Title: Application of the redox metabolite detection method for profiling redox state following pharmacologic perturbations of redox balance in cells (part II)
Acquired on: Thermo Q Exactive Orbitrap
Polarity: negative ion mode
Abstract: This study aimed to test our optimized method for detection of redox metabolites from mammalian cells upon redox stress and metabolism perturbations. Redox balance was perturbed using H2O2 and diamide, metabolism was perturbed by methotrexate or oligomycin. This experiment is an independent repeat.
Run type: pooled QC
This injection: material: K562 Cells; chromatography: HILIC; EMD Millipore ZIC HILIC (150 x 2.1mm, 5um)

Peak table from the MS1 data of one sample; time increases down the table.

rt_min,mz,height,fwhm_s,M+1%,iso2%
19.86,235.134,5.2e4,45,-,-
19.86,718.608,4.5e4,17,-,-
19.86,241.145,3.6e4,10,-,-
19.86,498.737,3.5e4,32,-,-
19.86,240.858,2.5e4,22,-,-
19.86,150.960,2.4e4,17,-,-
19.86,297.153,2.4e4,7,-,-
19.86,223.134,2.3e4,11,-,-
19.86,862.533,2.3e4,15,-,-
19.86,153.092,2.2e4,11,-,-
19.86,166.041,2.2e4,35,-,-
19.86,190.892,2.2e4,26,-,-
19.88,618.652,8.4e4,20,-,-
19.88,432.739,6.2e4,16,-,-
19.88,634.626,6.1e4,16,-,-
19.88,221.891,2.7e4,23,-,-
19.88,658.645,2.4e4,25,-,-
19.90,336.818,2.2e5,19,-,-
19.90,95.986,1.9e5,24,-,-
19.90,430.740,1.6e5,14,-,-
19.90,139.976,1.6e5,22,-,-
19.90,182.931,1.5e5,42,-,-
19.90,74.968,1.2e5,20,-,-
19.90,216.916,7.0e4,26,-,-
19.90,156.914,6.8e4,20,-,-
19.90,338.816,6.0e4,20,-,-
19.90,474.731,5.5e4,13,-,-
19.90,294.852,5.0e4,28,-,-
19.90,580.695,4.8e4,23,-,-
19.90,612.644,4.4e4,13,-,-
19.90,620.651,4.3e4,22,-,-
19.90,554.677,4.1e4,18,-,-
19.90,232.905,4.1e4,22,-,-
19.90,172.926,3.6e4,20,-,-
19.90,568.653,3.4e4,12,-,-
19.90,476.728,3.0e4,12,-,-
19.90,438.772,2.9e4,16,-,-
19.90,614.642,2.9e4,11,-,-
19.90,460.755,2.7e4,14,-,-
19.90,190.036,2.7e4,33,-,-
19.90,227.072,2.3e4,8,-,-
19.90,254.872,2.2e4,7,-,-
19.92,512.686,1.1e5,14,-,-
19.92,436.774,7.3e4,15,-,-
19.92,636.624,5.6e4,11,-,-
19.92,458.758,4.0e4,16,-,-
19.92,598.667,3.3e4,16,-,-
19.94,360.798,1.2e5,23,-,-
19.94,416.765,8.5e4,23,-,-
19.94,254.863,6.4e4,35,-,-
19.94,200.904,5.5e4,22,-,-
19.94,538.702,4.0e4,23,-,-
19.94,734.581,3.2e4,13,-,-
19.94,674.620,2.9e4,13,-,-
19.94,514.711,2.9e4,20,-,-
19.94,756.567,2.8e4,17,-,-
19.94,394.776,2.5e4,19,-,-
19.94,296.850,2.3e4,11,-,-
19.94,676.618,2.2e4,11,-,-
19.94,652.599,2.2e4,13,-,-
19.96,536.730,2.2e4,15,-,-
19.97,496.712,2.2e5,20,-,-
19.97,498.710,9.5e4,20,-,-
19.97,552.677,7.6e4,18,-,-
19.97,596.670,7.3e4,17,-,-
19.97,118.964,5.0e4,24,-,-
19.97,396.797,3.6e4,20,-,-
19.97,856.521,3.4e4,13,-,-
19.97,650.600,3.2e4,11,-,-
19.97,380.823,3.2e4,33,-,-
19.97,436.790,3.0e4,30,-,-
19.97,392.775,2.8e4,13,-,-
19.97,420.800,2.8e4,22,-,-
19.97,298.862,2.6e4,17,-,-
19.97,240.883,2.5e4,9,-,-
19.97,880.503,2.4e4,13,-,-
19.97,442.784,2.2e4,7,-,-
19.97,123.902,2.2e4,61,-,-
19.99,336.809,3.1e4,32,-,-
19.99,516.711,2.7e4,12,-,-
20.01,320.844,7.7e4,27,-,-
20.01,292.192,6.3e4,35,19,-
20.01,518.735,2.7e4,17,-,-
20.01,194.949,2.4e4,11,-,-
20.03,500.736,2.4e4,7,-,-
20.05,236.125,5.5e4,43,-,-
20.05,314.851,5.0e4,28,-,-
20.05,238.885,4.9e4,25,-,-
20.05,213.143,2.2e4,24,-,-
20.07,458.744,2.8e4,27,-,-
20.08,221.155,1.0e5,44,-,-
20.08,376.800,5.3e4,30,-,-
20.08,272.838,3.2e4,27,-,-
20.08,168.013,2.3e4,18,-,-
20.12,253.145,4.8e4,44,-,-
20.12,442.771,4.5e4,14,20,54
20.12,143.035,3.0e4,37,-,-
20.12,280.876,2.1e4,21,-,-
20.16,360.825,6.8e4,20,15,-
20.16,156.940,6.1e4,48,-,-
20.16,298.877,5.7e4,28,-,-
20.16,216.931,4.6e4,22,-,-
20.16,127.004,2.5e4,18,-,-
20.16,384.817,2.5e4,15,-,-
20.16,312.830,2.5e4,16,-,-
20.16,236.105,2.3e4,23,-,-
20.16,112.986,2.1e4,35,-,-
20.18,296.856,2.5e4,16,-,-
20.19,326.852,1.4e5,19,-,-
20.19,222.911,5.9e4,16,-,-
20.19,278.878,5.6e4,21,-,-
20.19,448.790,5.5e4,14,-,-
20.19,504.757,3.7e4,14,-,-
20.19,256.864,3.6e4,16,-,-
20.19,466.789,3.0e4,13,-,-
20.19,328.850,3.0e4,16,-,-
20.19,420.816,2.8e4,18,-,-
20.19,564.710,2.7e4,12,-,-
20.19,364.849,2.6e4,20,-,-
20.19,250.919,2.4e4,34,-,-
20.23,320.834,3.7e4,23,-,-
20.25,426.797,3.9e4,20,-,-
20.27,366.845,7.5e4,17,-,-
20.27,344.852,5.1e4,24,-,-
20.27,404.842,2.6e4,14,-,-
20.27,450.816,2.5e4,21,-,-
20.27,196.932,2.4e4,18,-,-
20.27,304.861,2.2e4,20,-,-
20.27,322.896,2.2e4,19,-,-
20.27,168.050,2.2e4,18,-,-
20.30,89.024,2.3e5,39,-,-
20.30,244.906,2.1e5,21,-,-
20.30,72.970,1.9e5,11,-,-
20.30,238.889,7.2e4,23,-,-
20.30,262.903,7.1e4,20,-,-
20.30,282.903,5.5e4,23,-,-
20.30,178.934,3.4e4,22,-,-
20.30,206.912,3.3e4,26,-,-
20.30,210.926,2.6e4,26,-,-
20.30,280.882,2.6e4,4,-,-
20.30,99.045,2.2e4,61,-,-
20.32,432.816,3.7e4,14,-,-
20.34,310.878,8.9e4,25,-,-
20.36,350.871,5.2e4,20,-,-
20.37,368.869,2.7e4,12,-,-
20.37,174.918,2.6e4,24,-,-
20.37,472.809,2.6e4,14,-,-
20.41,240.890,3.9e4,20,-,-
20.41,416.842,2.9e4,15,-,-
20.45,410.824,3.4e4,23,-,-
20.45,152.984,2.4e4,22,-,-
20.70,162.960,1.1e5,31,-,-
20.70,126.031,2.4e4,22,-,-
20.81,198.990,2.9e4,50,-,-
20.81,173.082,2.3e4,18,-,-
